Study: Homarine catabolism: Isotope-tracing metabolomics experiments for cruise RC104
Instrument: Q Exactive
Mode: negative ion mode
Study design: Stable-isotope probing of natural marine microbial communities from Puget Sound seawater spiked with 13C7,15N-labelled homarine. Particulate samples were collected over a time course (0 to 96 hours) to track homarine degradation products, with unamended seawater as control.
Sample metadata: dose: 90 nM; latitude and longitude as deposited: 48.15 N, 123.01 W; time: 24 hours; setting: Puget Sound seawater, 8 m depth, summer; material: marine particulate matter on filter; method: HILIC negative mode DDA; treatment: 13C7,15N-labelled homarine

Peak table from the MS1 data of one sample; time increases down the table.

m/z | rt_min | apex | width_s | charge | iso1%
171.067 | 18.94 | 7.6e4 | 14 | - | -
210.059 | 18.94 | 5.2e4 | 64 | - | -
187.062 | 18.94 | 4.4e4 | 13 | - | -
144.056 | 18.94 | 4.3e4 | 13 | - | -
146.035 | 18.94 | 4.2e4 | 6 | - | -
184.062 | 18.94 | 2.4e4 | 9 | - | -
200.093 | 18.94 | 1.4e4 | 43 | - | -
212.122 | 18.96 | 2.2e4 | 48 | - | -
271.900 | 18.96 | 1.9e4 | 20 | - | -
157.011 | 18.96 | 1.7e4 | 7 | - | -
284.267 | 18.96 | 1.5e4 | 24 | - | -
166.956 | 18.96 | 1.2e4 | 22 | - | -
212.874 | 19.00 | 7.2e4 | 12 | - | -
211.279 | 19.00 | 7.2e4 | 11 | - | -
91.021 | 19.00 | 5.9e4 | 37 | - | -
212.017 | 19.00 | 3.8e4 | 41 | - | -
135.035 | 19.00 | 1.4e4 | 24 | - | -
257.947 | 19.00 | 1.3e4 | 9 | - | -
61.036 | 19.03 | 3.4e4 | 15 | - | -
129.029 | 19.03 | 1.2e4 | 8 | - | -
114.055 | 19.03 | 1.2e4 | 30 | - | -
69.008 | 19.05 | 2.8e4 | 11 | - | -
85.039 | 19.05 | 2.2e4 | 15 | - | -
263.911 | 19.05 | 1.7e4 | 58 | - | -
160.948 | 19.05 | 1.7e4 | 26 | - | -
282.898 | 19.05 | 1.5e4 | 14 | - | -
112.998 | 19.05 | 1.1e4 | 6 | - | -
108.019 | 19.06 | 8.4e4 | 11 | - | -
138.066 | 19.06 | 6.3e4 | 16 | - | -
65.997 | 19.06 | 5.8e4 | 7 | - | -
66.008 | 19.06 | 5.1e4 | 19 | - | -
93.008 | 19.06 | 4.6e4 | 26 | - | -
98.035 | 19.06 | 3.4e4 | 5 | - | -
216.088 | 19.06 | 2.4e4 | 49 | - | -
265.910 | 19.06 | 1.8e4 | 21 | - | -
115.050 | 19.06 | 1.8e4 | 70 | - | -
126.030 | 19.06 | 1.5e4 | 6 | - | -
79.029 | 19.06 | 1.3e4 | 16 | - | -
158.016 | 19.06 | 1.3e4 | 15 | - | -
72.008 | 19.06 | 1.2e4 | 9 | - | -
160.062 | 19.09 | 2.2e4 | 4 | - | -
157.011 | 19.09 | 2.2e4 | 16 | - | -
135.982 | 19.09 | 1.8e4 | 67 | - | -
172.969 | 19.09 | 1.4e4 | 11 | - | -
158.035 | 19.09 | 1.3e4 | 11 | - | -
141.000 | 19.11 | 7.3e4 | 95 | - | -
235.121 | 19.11 | 2.0e4 | 21 | - | -
216.076 | 19.11 | 1.4e4 | 21 | - | -
131.035 | 19.12 | 8.7e4 | 6 | - | -
102.055 | 19.12 | 5.6e4 | 154 | - | -
61.001 | 19.12 | 2.1e4 | 39 | - | -
117.045 | 19.12 | 1.7e4 | 39 | - | -
212.125 | 19.12 | 1.5e4 | 28 | - | -
122.071 | 19.12 | 1.4e4 | 28 | - | -
164.938 | 19.15 | 4.2e4 | 196 | - | -
283.880 | 19.15 | 2.0e4 | 30 | - | -
254.912 | 19.15 | 1.3e4 | 20 | - | -
123.662 | 19.15 | 1.2e4 | 44 | - | -
158.955 | 19.15 | 1.1e4 | 9 | - | -
146.024 | 19.17 | 2.1e4 | 71 | - | -
249.912 | 19.17 | 1.6e4 | 27 | - | -
142.040 | 19.17 | 1.4e4 | 25 | - | -
165.018 | 19.17 | 1.2e4 | 25 | - | -
295.887 | 19.19 | 1.3e4 | 10 | - | -
356.894 | 19.22 | 1.9e4 | 108 | - | -
125.071 | 19.22 | 1.4e4 | 10 | - | -
199.170 | 19.22 | 1.4e4 | 43 | - | -
125.899 | 19.22 | 1.4e4 | 35 | - | -
212.017 | 19.23 | 3.6e4 | 43 | - | -
212.026 | 19.23 | 1.8e4 | 47 | - | -
241.923 | 19.23 | 1.8e4 | 9 | - | -
180.077 | 19.23 | 1.6e4 | 10 | - | -
211.066 | 19.23 | 1.5e4 | 8 | - | -
189.954 | 19.23 | 1.5e4 | 26 | - | -
187.930 | 19.23 | 1.1e4 | 16 | - | -
107.037 | 19.25 | 2.2e4 | 20 | - | -
193.972 | 19.25 | 1.4e4 | 49 | - | -
324.883 | 19.27 | 1.8e4 | 22 | - | -
157.011 | 19.27 | 1.2e4 | 14 | - | -
92.974 | 19.27 | 1.2e4 | 8 | - | -
229.915 | 19.27 | 1.1e4 | 13 | - | -
256.946 | 19.30 | 4.4e4 | 189 | - | -
199.938 | 19.30 | 1.6e4 | 14 | - | -
256.890 | 19.31 | 2.2e4 | 32 | - | -
203.928 | 19.31 | 2.1e4 | 17 | - | -
261.913 | 19.31 | 1.5e4 | 25 | - | -
121.028 | 19.33 | 3.1e4 | 24 | - | -
265.910 | 19.33 | 1.8e4 | 17 | - | -
211.912 | 19.35 | 5.4e4 | 9 | - | -
212.238 | 19.35 | 4.2e4 | 29 | - | -
67.029 | 19.35 | 1.8e4 | 9 | - | -
288.958 | 19.35 | 1.3e4 | 8 | - | -
149.054 | 19.35 | 1.1e4 | 21 | - | -
108.019 | 19.38 | 6.5e4 | 14 | - | -
76.987 | 19.38 | 2.5e4 | 16 | - | -
76.003 | 19.38 | 1.6e4 | 13 | - | -
220.916 | 19.38 | 1.6e4 | 9 | - | -
93.044 | 19.38 | 1.2e4 | 14 | - | -
283.880 | 19.40 | 1.8e4 | 33 | - | -
248.965 | 19.40 | 1.4e4 | 16 | - | -
